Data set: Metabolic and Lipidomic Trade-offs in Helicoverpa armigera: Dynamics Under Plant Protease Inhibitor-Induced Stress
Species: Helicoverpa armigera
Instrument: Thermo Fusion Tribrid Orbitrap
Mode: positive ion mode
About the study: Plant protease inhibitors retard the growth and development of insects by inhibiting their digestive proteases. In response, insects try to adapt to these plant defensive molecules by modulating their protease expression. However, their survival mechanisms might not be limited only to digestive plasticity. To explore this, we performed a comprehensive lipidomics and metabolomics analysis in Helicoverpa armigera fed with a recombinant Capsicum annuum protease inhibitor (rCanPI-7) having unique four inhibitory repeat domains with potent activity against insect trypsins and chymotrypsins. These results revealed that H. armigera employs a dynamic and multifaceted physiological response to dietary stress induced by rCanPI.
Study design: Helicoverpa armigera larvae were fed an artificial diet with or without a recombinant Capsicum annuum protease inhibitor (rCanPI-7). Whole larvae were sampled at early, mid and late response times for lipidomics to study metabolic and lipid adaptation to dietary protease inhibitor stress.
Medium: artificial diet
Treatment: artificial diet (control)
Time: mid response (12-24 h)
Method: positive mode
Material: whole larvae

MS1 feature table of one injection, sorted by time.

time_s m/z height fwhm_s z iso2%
118 280.2616 7.4e4 13 - -
118 395.2743 7.3e4 24 - -
118 582.2077 7.0e4 24 - -
118 381.2012 6.6e4 15 - -
118 584.2896 6.5e4 15 - -
118 417.2218 5.8e4 15 - -
118 620.4329 5.5e4 11 - -
118 553.2478 4.8e4 6 - -
118 320.2853 4.6e4 22 - -
118 477.3147 4.5e4 15 - -
118 415.3139 4.5e4 9 - -
118 702.5318 4.3e4 18 - -
120 409.2323 9.0e5 13 1 7
120 318.2979 8.7e5 15 1 -
120 309.2402 5.8e5 26 1 -
120 365.2063 5.7e5 18 1 8
120 812.5365 2.2e5 9 1 -
120 416.3342 1.9e5 17 1 -
120 468.3861 8.8e4 15 - -
120 415.2790 8.8e4 11 - -
120 476.3099 8.1e4 11 - -
120 553.2742 6.7e4 13 - -
120 424.3604 6.0e4 15 - -
120 556.4385 5.8e4 18 - -
120 325.3190 4.9e4 13 - -
120 600.4645 4.2e4 15 - -
122 284.2927 8.4e5 11 1 -
122 452.2750 6.9e5 22 1 -
122 371.2766 3.3e5 17 1 -
122 537.2997 1.5e5 15 1 -
122 330.2979 8.9e4 11 - -
122 269.2456 8.3e4 13 - -
122 512.4124 7.2e4 18 - -
122 810.5207 6.3e4 8 - -
122 576.4072 6.0e4 13 - -
122 431.2528 5.7e4 15 - -
122 834.5197 5.6e4 13 - -
122 365.2638 4.3e4 8 - -
124 349.2325 1.1e6 17 1 -
124 317.3220 6.5e5 26 - -
124 291.2299 2.5e5 31 - -
124 327.2507 1.8e5 13 1 -
124 573.3000 1.8e5 13 1 -
124 555.2892 1.4e5 11 - -
124 532.3445 1.4e5 11 1 -
124 640.3417 7.9e4 13 1 -
124 388.3031 5.4e4 13 - -
124 474.2562 5.4e4 11 - -
124 528.4069 5.3e4 9 - -
124 360.3447 5.0e4 11 - -
125 317.1127 7.7e5 11 1 8
125 279.1572 7.1e5 13 1 -
125 282.2772 4.0e5 20 1 -
125 333.1803 3.3e5 11 1 8
125 313.2715 2.2e5 13 1 24
125 455.2931 1.6e5 9 - -
125 595.3567 1.4e5 11 1 -
125 341.2039 1.2e5 15 - -
125 259.2038 9.7e4 13 - -
125 437.3457 9.4e4 11 1 -
125 328.3551 9.2e4 9 - -
125 830.5464 8.6e4 17 - -
125 533.3369 6.0e4 24 - -
125 532.3807 5.9e4 11 - -
125 874.5682 5.7e4 11 - -
125 409.1910 5.0e4 9 - -
125 418.3036 4.3e4 9 - -
125 395.2398 4.2e4 17 - -
127 367.2219 1.0e6 9 1 8
127 293.2460 5.2e5 14 1 -
127 408.2470 9.0e4 9 - -
127 484.3811 5.4e4 9 - -
127 288.9200 4.6e4 15 - -
127 346.2928 4.5e4 7 - -
129 530.3440 5.0e5 5 1 -
129 498.2810 4.3e5 20 1 -
129 523.2418 3.2e5 7 - -
129 529.3236 1.5e5 5 - -
129 374.3238 1.4e5 11 - -
129 420.3919 1.0e5 7 - -
129 406.2728 7.1e4 7 - -
129 339.1882 5.4e4 9 - -
129 568.3833 5.0e4 11 - -
129 348.2201 4.4e4 11 - -
129 828.5332 4.2e4 18 - -
131 329.2670 8.5e5 18 1 -
131 398.3243 6.6e5 13 1 -
131 314.3402 5.5e5 13 1 -
131 428.3717 4.7e5 11 - -
131 544.3368 3.1e5 13 - -
131 325.2355 3.0e5 11 - -
133 1013.6569 1.0e6 7 1 -
133 454.2906 9.1e5 14 - -
133 354.3354 8.5e5 13 - -
133 995.6100 8.2e5 5 - -
134 520.2978 1.0e6 14 1 -
134 1037.6570 4.2e5 9 - -
134 524.8912 3.7e5 16 - -
136 1041.1328 8.4e5 28 - -
136 1001.6581 4.5e5 14 - -
136 798.9806 3.7e5 12 - -
136 665.4985 3.3e5 35 - -
136 1029.6383 2.8e5 10 1 -
138 516.8366 1.0e6 23 - -
138 599.3192 6.6e5 24 - -
138 581.3103 5.2e5 30 - -
138 332.3312 1.4e5 17 - -
140 520.2855 7.9e5 9 - -
140 520.4128 5.9e5 9 - -
140 520.2523 2.5e5 14 - -
140 520.4446 2.3e5 16 - -
140 259.9200 1.1e5 7 - -
141 520.3835 9.9e5 24 - -
141 339.2895 9.0e5 21 1 -
141 478.3135 8.6e5 24 1 49
141 777.9574 2.0e5 10 - -
143 521.3669 1.1e6 19 - -
143 516.8415 6.2e5 23 - -
143 351.3370 4.0e5 19 - -
143 570.3561 2.8e5 17 - -
143 481.3127 2.2e5 19 - -
143 1042.1370 2.1e5 21 - -
145 478.3097 6.5e5 21 1 65
145 371.2906 5.9e5 17 - -
145 478.3192 4.1e5 19 - -
145 1001.5849 4.0e5 19 1 -
145 1043.6324 3.7e5 14 1 -
145 308.2949 3.6e5 17 - -
145 386.3270 1.6e5 19 - -
146 1006.6311 1.0e6 21 1 -
146 977.5616 3.8e5 26 - -
146 391.2956 2.0e5 17 - -
148 966.5948 6.3e5 14 1 21
148 392.2801 3.8e5 12 - -
148 522.3222 3.0e5 19 - -
148 908.5740 2.5e5 14 - -
148 1006.1372 2.2e5 16 1 -
150 928.6399 7.6e5 12 1 -
150 964.5848 4.8e5 21 1 -
150 1020.1092 4.0e5 28 - -
150 817.6063 2.2e5 10 1 -
150 516.2495 1.9e5 19 - -
150 454.3643 1.3e5 9 - -
150 503.3202 1.0e5 17 - -
152 839.5876 5.0e5 12 1 -
152 447.2626 4.8e5 17 1 -
152 978.5650 2.1e5 21 - -
152 520.2346 2.1e5 12 - -
152 263.2371 1.9e5 35 - -
152 996.1052 1.3e5 18 - -
153 460.2824 1.1e6 16 1 -
153 366.3366 2.6e5 14 - -
153 1008.6379 2.5e5 14 - -
153 1027.6736 1.6e5 11 - -
153 1063.1596 1.3e5 12 - -
155 560.3042 1.7e5 19 - -
155 675.4467 1.3e5 18 - -
155 325.2374 1.1e5 18 - -
155 1022.6171 1.0e5 14 - -
157 1051.6239 3.4e5 14 2 -
157 1030.5972 1.6e5 11 2 -
157 1048.6160 1.4e5 9 - -
157 548.3347 1.1e5 12 - -
159 330.3232 2.7e5 18 - -
159 482.3693 1.4e5 14 - -
159 517.8299 1.2e5 11 - -
159 678.4792 1.2e5 7 - -
159 511.3043 1.1e5 12 - -
159 803.4926 9.9e4 11 - -
159 886.6159 7.0e4 11 - -
160 330.3465 2.8e5 14 - -
160 634.4532 1.0e5 9 - -
160 410.4108 9.3e4 20 - -
160 1039.0846 6.4e4 9 - -
160 792.4585 6.3e4 13 - -
160 296.2302 5.3e4 11 - -
162 1041.5913 5.9e5 16 1 20
162 840.5736 3.7e5 11 1 -
162 560.2935 2.9e5 26 - -
162 972.6033 1.8e5 23 1 -
162 1042.0921 1.5e5 9 - -
162 438.3426 1.3e5 12 - -
162 816.6279 1.1e5 14 - -
162 600.3245 1.0e5 7 - -
162 394.3165 9.3e4 11 - -
162 498.3794 8.5e4 9 - -
162 1056.6269 7.8e4 7 - -
162 275.2007 7.7e4 14 - -
164 610.3100 6.1e5 18 1 -
164 546.3558 5.5e5 29 1 -
164 330.3485 5.1e5 13 - -
164 330.3275 3.2e5 9 - -
164 1028.6138 2.9e5 28 1 -
164 307.2270 2.6e5 16 - -
164 914.6111 2.3e5 11 1 -
164 545.3297 1.7e5 18 - -
164 590.2451 1.5e5 14 - -
164 1007.0969 1.1e5 11 - -
164 999.5423 8.3e4 11 - -
164 377.2900 7.4e4 14 - -
